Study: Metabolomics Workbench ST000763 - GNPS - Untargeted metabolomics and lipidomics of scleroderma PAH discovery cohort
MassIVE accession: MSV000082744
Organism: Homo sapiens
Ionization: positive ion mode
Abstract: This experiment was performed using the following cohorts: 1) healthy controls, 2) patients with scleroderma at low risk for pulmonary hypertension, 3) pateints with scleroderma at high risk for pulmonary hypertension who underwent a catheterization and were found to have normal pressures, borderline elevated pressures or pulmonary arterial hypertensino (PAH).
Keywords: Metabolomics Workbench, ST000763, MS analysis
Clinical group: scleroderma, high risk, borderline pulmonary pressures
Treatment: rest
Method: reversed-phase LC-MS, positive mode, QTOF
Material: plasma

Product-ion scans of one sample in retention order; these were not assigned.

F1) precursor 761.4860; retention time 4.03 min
179.106;4
219.174;86
688.395;4
744.455;12
761.484;100

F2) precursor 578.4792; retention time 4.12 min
100.112;8
279.196;3
307.224;3
348.180;4
391.318;4
419.353;16
449.357;3
460.302;4
461.359;12
479.373;85
525.464;5
543.478;16
561.487;61
578.479;100

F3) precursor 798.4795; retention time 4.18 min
100.112;2
113.133;2
119.085;2
149.022;9
167.034;3
184.073;6
279.156;4
391.285;48
431.242;3
699.373;9
738.428;3
739.477;3
780.549;13
798.480;100

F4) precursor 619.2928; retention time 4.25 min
88.114;1
117.009;3
305.098;1
361.155;3
417.224;1
473.279;1
520.299;1
533.226;3
557.168;1
563.202;1
563.234;4
589.281;12
589.322;1
619.294;100

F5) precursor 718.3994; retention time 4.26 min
83.085;1
100.114;10
184.074;11
185.078;2
463.337;4
464.337;5
575.398;1
614.181;1
658.212;1
701.254;1
718.402;100

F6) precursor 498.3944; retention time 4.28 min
100.113;44
199.070;5
299.161;14
316.906;3
344.942;6
372.963;14
372.979;18
378.276;8
385.009;6
399.250;82
403.016;5
413.273;4
463.110;6
498.391;100

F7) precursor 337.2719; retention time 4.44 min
84.083;44
100.110;21
152.046;23
183.144;19
196.154;13
211.152;20
216.955;20
236.136;25
238.162;100
254.158;40
277.200;31
279.089;46
303.308;16
337.268;40

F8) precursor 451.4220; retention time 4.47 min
114.092;18
389.243;17
391.265;100
409.273;4

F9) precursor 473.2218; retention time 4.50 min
147.020;13
147.116;4
165.030;5
210.991;4
229.002;5
305.034;6
361.097;12
417.159;100
473.222;48

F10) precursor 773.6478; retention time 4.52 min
184.071;40
185.078;6
376.291;11
391.287;12
416.190;7
432.396;5
435.402;12
436.311;100
436.411;14
475.271;12
674.534;11
711.452;9
711.482;34
756.465;6

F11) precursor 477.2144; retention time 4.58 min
159.081;2
193.039;2
213.164;3
215.144;10
223.052;12
243.175;4
271.206;16
279.114;27
305.034;14
335.178;52
361.097;37
417.161;100
477.221;6

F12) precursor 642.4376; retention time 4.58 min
105.071;3
119.086;13
239.238;8
367.288;3
385.296;25
487.341;14
491.346;2
505.354;38
512.196;3
513.194;5
569.255;2
625.323;38
625.408;100
642.437;62

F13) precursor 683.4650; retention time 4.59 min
336.178;2
455.128;3
509.183;2
510.190;9
511.193;12
566.256;5
567.258;13
621.316;3
622.315;15
623.316;100
683.462;25

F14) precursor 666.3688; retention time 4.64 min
335.179;3
433.154;3
453.123;4
509.186;13
565.248;11
621.310;100
666.368;75

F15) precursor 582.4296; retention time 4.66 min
129.055;5
147.064;3
223.052;5
267.266;5
271.207;5
335.174;4
413.327;59
431.337;63
453.137;4
509.184;23
547.419;4
565.248;100
565.414;51
582.433;16

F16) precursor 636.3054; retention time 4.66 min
123.115;4
509.180;24
565.237;38
601.516;10
621.259;15
621.306;100
621.344;5

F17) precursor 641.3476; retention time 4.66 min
337.182;2
455.128;3
456.130;3
510.187;3
511.192;11
512.194;16
567.253;6
568.256;16
623.315;6
624.319;100
641.346;19

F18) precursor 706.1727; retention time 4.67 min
184.073;20
225.063;25
343.008;33
357.067;59
358.063;20
372.098;34
373.101;52
433.079;34
447.121;37
621.321;88
644.280;22
645.309;32
646.300;100
671.181;28

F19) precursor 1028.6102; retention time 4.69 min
509.187;4
565.247;7
621.308;100
638.332;33
1028.615;12

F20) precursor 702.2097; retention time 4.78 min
184.073;13
223.063;12
267.001;8
281.052;16
297.082;6
341.019;22
355.070;49
371.101;42
429.090;24
445.122;36
643.288;5
644.296;9
667.176;13
702.214;100

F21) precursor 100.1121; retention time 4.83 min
53.042;5
55.058;100
83.088;69
100.115;52

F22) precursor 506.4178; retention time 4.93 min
70.065;4
74.099;26
88.077;19
88.084;4
88.113;100
100.113;18
116.104;13
221.111;6
419.308;5
446.361;12
489.325;27
489.383;11
506.417;76

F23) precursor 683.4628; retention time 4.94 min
59.063;5
59.074;2
383.241;14
384.251;6
493.387;8
494.389;20
511.193;5
567.252;7
622.331;8
623.315;28
623.352;2
623.465;2
624.438;4
683.465;100

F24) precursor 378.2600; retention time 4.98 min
88.115;3
100.112;13
201.046;12
256.969;6
257.970;9
277.141;2
279.093;100
295.177;5
295.223;4

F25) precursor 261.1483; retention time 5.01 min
98.978;100
99.979;31
138.999;19
140.001;29
141.007;14
141.033;14
158.999;41
159.026;26
159.971;9
160.005;38
160.036;20
201.027;16
201.062;42
242.952;14

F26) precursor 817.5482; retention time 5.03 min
163.110;6
219.173;13
503.292;4
526.291;7
576.271;18
632.335;27
688.394;64
697.530;5
713.485;12
744.457;20
757.540;4
759.570;5
800.515;8
817.551;100

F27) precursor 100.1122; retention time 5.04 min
53.042;4
55.058;100
83.088;71
100.114;55

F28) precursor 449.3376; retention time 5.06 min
55.057;1
59.063;64
350.344;24
449.338;100

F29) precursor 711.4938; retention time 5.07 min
59.063;7
184.072;2
514.458;16
638.446;15
697.519;1
697.544;2
709.247;1
709.294;4
711.494;100

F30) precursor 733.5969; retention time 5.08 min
184.073;28
675.542;100
733.595;18

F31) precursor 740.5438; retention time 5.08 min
514.448;19
557.480;16
638.448;40
639.426;14
639.475;11
680.554;15
681.457;14
697.527;100
698.523;54
698.557;26
699.549;25
720.507;13
720.533;10
722.507;18

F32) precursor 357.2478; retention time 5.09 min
86.100;2
100.113;3
118.919;3
135.924;2
162.945;19
166.064;3
184.077;3
222.022;12
225.121;3
236.239;9
239.135;2
348.244;25
348.737;3
357.249;100

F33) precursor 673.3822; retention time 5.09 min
100.112;8
184.074;100
574.404;57
673.378;13

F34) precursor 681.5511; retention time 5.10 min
59.065;1
468.477;1
474.477;1
492.475;2
498.487;15
509.195;1
565.244;2
621.303;6
622.477;29
639.310;1
664.440;1
681.552;100

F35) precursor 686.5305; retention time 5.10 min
184.073;36
474.464;2
492.487;4
514.457;20
638.456;40
656.996;2
675.540;100
676.532;3
686.530;33

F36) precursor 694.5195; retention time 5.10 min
236.240;1
280.267;1
346.003;1
407.252;1
448.783;2
474.471;6
492.480;8
579.533;24
654.399;1
654.428;1
664.977;5
677.516;1
692.307;1
694.518;100

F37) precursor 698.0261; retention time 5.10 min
146.983;3
280.265;2
474.473;2
514.460;67
515.463;22
638.453;100
639.455;40
698.025;21

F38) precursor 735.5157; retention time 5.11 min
184.073;22
185.076;6
186.078;2
514.465;2
638.444;6
676.553;15
677.550;100
697.528;10
705.508;5
714.437;3

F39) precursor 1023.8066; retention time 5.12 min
184.074;22
514.448;3
518.499;4
638.437;7
654.414;3
657.546;3
675.537;100
697.521;85
698.540;12
993.967;4
1023.795;60

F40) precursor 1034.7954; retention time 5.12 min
514.469;3
638.453;20
697.528;100
698.531;4
1034.793;82

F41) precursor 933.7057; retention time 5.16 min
236.238;4
474.461;6
492.479;38
510.484;12
697.527;9
816.581;48
834.540;5
834.593;45
871.476;19
873.482;100
873.567;8
874.479;4
875.541;5
902.961;4

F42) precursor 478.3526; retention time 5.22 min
88.077;49
88.113;100
100.112;4
272.211;5
279.115;3
297.127;4
305.030;4
336.176;5
361.091;3
362.099;9
418.166;24
433.328;4
450.206;7
478.358;81

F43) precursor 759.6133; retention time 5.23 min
184.073;25
701.559;100
759.604;23

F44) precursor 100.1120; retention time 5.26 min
53.041;3
55.058;100
83.088;69
100.114;53

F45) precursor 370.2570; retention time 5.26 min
100.114;4
118.919;3
136.934;2
162.948;25
184.069;2
222.020;9
239.140;2
262.252;13
294.208;2
353.248;2
353.341;3
355.262;3
361.251;24
370.255;100

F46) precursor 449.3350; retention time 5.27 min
59.062;64
86.095;1
100.115;4
192.115;2
350.343;18
366.202;2
419.249;20
449.337;100

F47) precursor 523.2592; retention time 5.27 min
79.053;2
107.048;3
131.048;5
131.082;8
133.065;3
144.056;2
147.078;2
159.019;11
159.080;41
159.104;2
215.083;7
253.122;4
271.137;2
523.264;100

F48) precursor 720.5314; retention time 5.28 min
621.347;100
720.529;15

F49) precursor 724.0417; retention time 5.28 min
146.983;3
280.263;2
518.490;2
540.476;72
541.481;29
664.469;100
665.471;48
724.042;23

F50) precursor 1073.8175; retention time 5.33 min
540.486;3
664.470;12
675.438;4
701.534;2
723.542;100
724.545;8
1073.817;79

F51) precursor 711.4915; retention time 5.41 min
528.475;58
652.469;100

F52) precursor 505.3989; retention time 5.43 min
59.063;27
85.043;1
100.113;1
115.087;1
219.168;1
364.260;4
505.403;100

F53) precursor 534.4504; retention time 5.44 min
88.077;58
88.090;15
88.113;100
100.115;6
411.088;10
435.271;3
435.362;20
439.123;33
447.351;14

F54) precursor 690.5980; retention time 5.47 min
125.000;4
184.073;100
185.076;32
672.553;7
688.355;2

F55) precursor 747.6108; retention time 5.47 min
184.073;26
689.558;100
747.608;27

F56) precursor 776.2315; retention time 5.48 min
184.073;20
281.050;13
341.019;12
355.070;27
371.101;30
429.085;14
445.119;15
503.111;11
593.456;7
617.177;8
689.566;9
717.450;12
741.194;15
776.230;100

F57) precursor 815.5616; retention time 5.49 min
184.072;10
219.176;20
233.191;10
599.508;5
626.536;2
711.561;4
728.579;3
756.539;6
757.523;4
757.555;35
798.546;3
804.542;6
806.561;2
815.570;100

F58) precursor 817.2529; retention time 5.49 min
179.106;32
184.069;25
219.174;65
470.249;15
582.341;17
582.370;17
688.404;23
711.548;34
744.464;38
759.552;16
759.579;67
765.027;18
800.516;74
817.257;100

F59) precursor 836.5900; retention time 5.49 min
184.072;12
651.526;4
778.535;100
836.587;40

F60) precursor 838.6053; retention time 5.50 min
184.072;10
780.552;100
838.603;23

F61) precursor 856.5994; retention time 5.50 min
59.065;3
184.071;24
542.298;5
633.444;6
652.436;3
711.518;12
713.486;3
713.499;4
740.495;4
755.549;17
796.505;10
796.561;9
798.564;100
853.823;7

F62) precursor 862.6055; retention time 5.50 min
184.071;11
585.517;3
777.524;2
804.552;100
862.605;20

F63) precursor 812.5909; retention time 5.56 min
184.073;14
627.530;3
754.539;100
812.597;53

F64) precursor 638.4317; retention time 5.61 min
88.114;8
223.052;2
279.114;4
335.177;3
453.124;5
509.184;19
565.246;12
619.344;3
621.310;100
621.465;2
638.431;33

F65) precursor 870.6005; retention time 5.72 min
184.073;10
783.563;1
810.478;1
812.608;1
870.599;100

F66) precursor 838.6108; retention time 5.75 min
184.074;11
780.555;100
838.607;22

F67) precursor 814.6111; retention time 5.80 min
184.073;13
756.553;100
814.602;24

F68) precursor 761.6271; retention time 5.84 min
184.073;26
703.574;100
761.616;21

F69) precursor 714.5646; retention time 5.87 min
184.074;39
502.498;3
520.511;3
542.490;15
573.488;100
666.482;25
703.574;77
704.579;2

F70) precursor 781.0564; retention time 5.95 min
125.001;3
184.074;100
185.077;3
597.477;2
756.556;3
781.050;17

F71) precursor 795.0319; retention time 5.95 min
125.000;4
184.073;100
502.322;4
735.437;3
736.451;3
792.062;2
795.040;54

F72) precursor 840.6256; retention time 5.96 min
184.074;11
782.569;100
840.617;26

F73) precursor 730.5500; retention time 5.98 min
86.098;2
125.000;6
184.073;100
185.076;39
712.583;12
728.260;5

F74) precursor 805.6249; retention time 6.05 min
146.982;1
184.073;38
600.510;3
621.484;3
622.489;15
645.486;1
706.543;2
732.551;3
745.476;3
746.480;19
769.479;1
782.570;8
787.611;2
805.616;100

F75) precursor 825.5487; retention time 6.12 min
184.073;3
367.191;2
478.329;11
550.328;10
623.503;4
661.415;1
697.419;4
767.566;1
772.515;1
785.455;2
806.557;2
807.575;2
808.576;4
825.543;100

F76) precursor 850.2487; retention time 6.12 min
184.073;7
281.048;9
341.015;9
355.070;30
371.102;25
429.088;11
445.118;10
503.115;4
577.138;3
792.607;3
815.174;2
815.203;7
815.230;5
850.252;100

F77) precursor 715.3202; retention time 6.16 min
125.001;3
184.071;62
185.080;4
573.482;15
574.491;100

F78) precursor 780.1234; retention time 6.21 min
184.073;49
185.077;5
575.504;2
597.484;11
721.476;16
758.568;61
759.573;100
760.575;50

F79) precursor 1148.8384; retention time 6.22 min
184.073;8
597.483;4
721.470;8
722.483;3
758.566;76
759.572;31
780.549;100
781.553;43
782.569;5
1148.843;51

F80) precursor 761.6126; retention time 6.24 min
125.000;4
184.073;100
185.076;52
186.077;40
187.080;6
759.146;5

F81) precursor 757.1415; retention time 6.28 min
184.073;100
185.074;8
575.470;4
733.560;14
754.534;10

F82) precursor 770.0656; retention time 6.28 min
184.073;7
579.532;14
580.538;100
581.541;19
597.496;2
598.492;2
721.477;2
752.555;7
753.557;2
758.568;19
759.570;19
770.059;5

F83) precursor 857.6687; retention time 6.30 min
184.074;11
758.570;100

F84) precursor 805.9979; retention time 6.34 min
184.072;88
185.076;5
601.515;2
622.484;4
623.505;13
746.474;4
747.498;11
747.572;3
758.568;3
759.573;5
780.545;8
784.585;67
785.587;100
786.591;45

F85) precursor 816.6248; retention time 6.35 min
184.073;19
675.537;4
758.569;100
781.563;2
808.584;2

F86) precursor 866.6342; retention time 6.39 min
184.073;10
626.523;3
767.543;3
808.585;100
866.637;28

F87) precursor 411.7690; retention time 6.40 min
86.093;4
86.100;10
124.998;4
162.946;8
163.016;8
166.065;6
295.193;5
319.194;93
319.222;5
321.212;37
345.211;100
411.771;90

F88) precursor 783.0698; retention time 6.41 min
125.000;4
184.073;100
185.076;4
758.571;5
759.571;4
780.552;6
781.558;5
783.067;3

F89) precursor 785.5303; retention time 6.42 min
86.098;4
125.000;9
184.072;100
184.961;3
185.075;39
497.343;2
602.522;2
783.081;17

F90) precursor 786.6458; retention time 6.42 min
86.098;3
125.000;7
184.072;100
185.075;55
186.077;30
784.079;11

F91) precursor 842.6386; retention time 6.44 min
184.073;11
784.586;100
842.636;22
